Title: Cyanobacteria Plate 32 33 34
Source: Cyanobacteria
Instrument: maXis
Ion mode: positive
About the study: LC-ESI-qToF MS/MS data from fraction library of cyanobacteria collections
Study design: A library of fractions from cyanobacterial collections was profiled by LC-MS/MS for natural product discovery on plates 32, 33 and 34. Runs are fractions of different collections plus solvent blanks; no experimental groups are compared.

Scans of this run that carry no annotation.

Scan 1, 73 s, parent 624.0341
Mass;Height
393.9687;0.073
413.9746;0.066
415.9738;0.040
477.9872;0.074
539.9997;0.107
558.0167;0.083
622.0284;1.000
624.0269;0.045

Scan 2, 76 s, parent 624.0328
Mass;Height
267.9429;0.044
289.9392;0.042
354.9348;0.053
393.9743;0.044
413.9679;0.054
455.9904;0.073
477.9868;0.054
540.0067;0.126
558.0118;0.076
622.0288;1.000

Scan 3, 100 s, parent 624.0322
Mass;Height
125.9876;0.055
290.9268;0.068
329.9643;0.062
331.9564;0.075
393.9732;0.101
413.9801;0.055
475.9855;0.055
477.9891;0.079
540.0079;0.102
622.0288;1.000

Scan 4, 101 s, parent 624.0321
Mass;Height
393.9673;0.080
455.9869;0.051
477.0099;0.046
477.9882;0.081
540.0039;0.152
558.0158;0.042
622.0292;1.000

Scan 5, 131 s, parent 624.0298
Mass;Height
329.9557;0.043
331.9532;0.068
391.9888;0.048
393.9716;0.082
413.9753;0.048
415.9739;0.044
477.9909;0.056
540.0082;0.130
558.0176;0.053
622.0279;1.000

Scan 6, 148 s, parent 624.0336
Mass;Height
351.9521;0.043
371.9730;0.042
393.9679;0.116
455.9830;0.055
475.9916;0.070
477.9896;0.090
540.0017;0.122
541.0116;0.065
620.1873;0.043
622.0297;1.000

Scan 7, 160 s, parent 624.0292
Mass;Height
269.9403;0.061
329.9560;0.048
331.9564;0.069
352.9453;0.047
413.9790;0.067
415.9690;0.076
477.9924;0.103
540.0010;0.109
558.0094;0.046
622.0283;1.000

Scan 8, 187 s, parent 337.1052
Mass;Height
107.0851;0.156
109.1029;0.110
119.0846;0.104
133.1042;0.105
143.0842;0.130
157.1012;0.092
171.1174;0.114
173.0937;0.083
187.1445;0.083
337.1048;1.000

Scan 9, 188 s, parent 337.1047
Mass;Height
105.0692;0.114
128.0601;0.126
129.0695;0.082
131.0879;0.088
143.0840;0.112
147.1200;0.085
157.0989;0.096
159.1210;0.119
217.1264;0.111
337.1035;1.000

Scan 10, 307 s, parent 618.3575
Mass;Height
172.0959;0.474
254.1001;1.000
291.9393;0.332
373.9670;0.277
387.2526;0.492
395.9645;0.231
415.9791;0.391
455.9803;0.274
477.9904;0.212
540.0096;0.861

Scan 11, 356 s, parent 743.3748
Mass;Height
309.2172;0.110
310.2230;0.046
337.1045;1.000
338.1051;0.182
339.1084;0.105
369.2393;0.109
383.2196;0.058
429.2610;0.209
430.2693;0.068

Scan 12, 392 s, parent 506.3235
Mass;Height
299.1275;0.037
322.2136;0.047
323.2173;0.033
369.2414;0.131
370.2471;0.037
429.2634;0.138
430.2668;0.055
506.3233;1.000

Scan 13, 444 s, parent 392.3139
Mass;Height
178.1185;0.188
192.1330;0.107
206.1502;0.120
220.1616;0.151
221.1767;0.405
222.1758;0.116
236.1621;0.238
250.1792;0.120
374.3039;0.196
392.3118;1.000

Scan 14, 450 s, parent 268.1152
Mass;Height
103.0739;0.048
117.0919;0.084
123.1181;0.046
159.1405;0.062
172.0953;0.196
211.2047;0.346
229.2170;1.000
229.2530;0.045
230.2238;0.103
247.2264;0.226

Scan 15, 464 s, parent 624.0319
Mass;Height
540.0002;0.243
622.0281;1.000
624.0343;0.044

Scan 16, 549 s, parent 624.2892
Mass;Height
393.9694;0.208
503.2429;0.141
536.2722;0.173
539.9995;0.172
545.2519;0.545
546.2527;0.138
573.2428;0.147
605.2812;0.162
622.0284;1.000
624.2894;0.578

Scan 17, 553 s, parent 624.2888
Mass;Height
486.2352;0.131
535.2700;0.119
545.2553;1.000
546.2570;0.406
573.2483;0.372
574.2548;0.115
605.2734;0.313
606.2807;0.159
622.0294;0.374
624.2890;0.661

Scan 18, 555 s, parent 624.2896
Mass;Height
485.2347;0.120
535.2711;0.160
545.2557;1.000
546.2583;0.403
564.2693;0.157
573.2469;0.468
574.2525;0.144
605.2761;0.307
622.0284;0.309
624.2877;0.854

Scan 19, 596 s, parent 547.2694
Mass;Height
447.1730;0.086
473.1978;0.151
475.2048;0.088
476.2278;0.105
488.2542;0.120
489.2278;0.087
504.2481;0.163
516.2441;0.090
517.2621;0.100
547.2686;1.000

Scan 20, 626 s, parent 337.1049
Mass;Height
336.1898;0.053
337.1037;1.000

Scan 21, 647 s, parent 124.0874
Mass;Height
107.0641;0.048
124.0871;1.000

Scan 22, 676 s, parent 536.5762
Mass;Height
254.2861;0.069
282.3109;0.057
284.2910;0.131
489.8001;0.043
536.5747;1.000

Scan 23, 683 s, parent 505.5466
Mass;Height
256.2599;1.000
284.2921;0.471
505.5443;0.493

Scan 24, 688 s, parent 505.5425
Mass;Height
256.2721;0.411
284.2989;0.650
505.5398;1.000
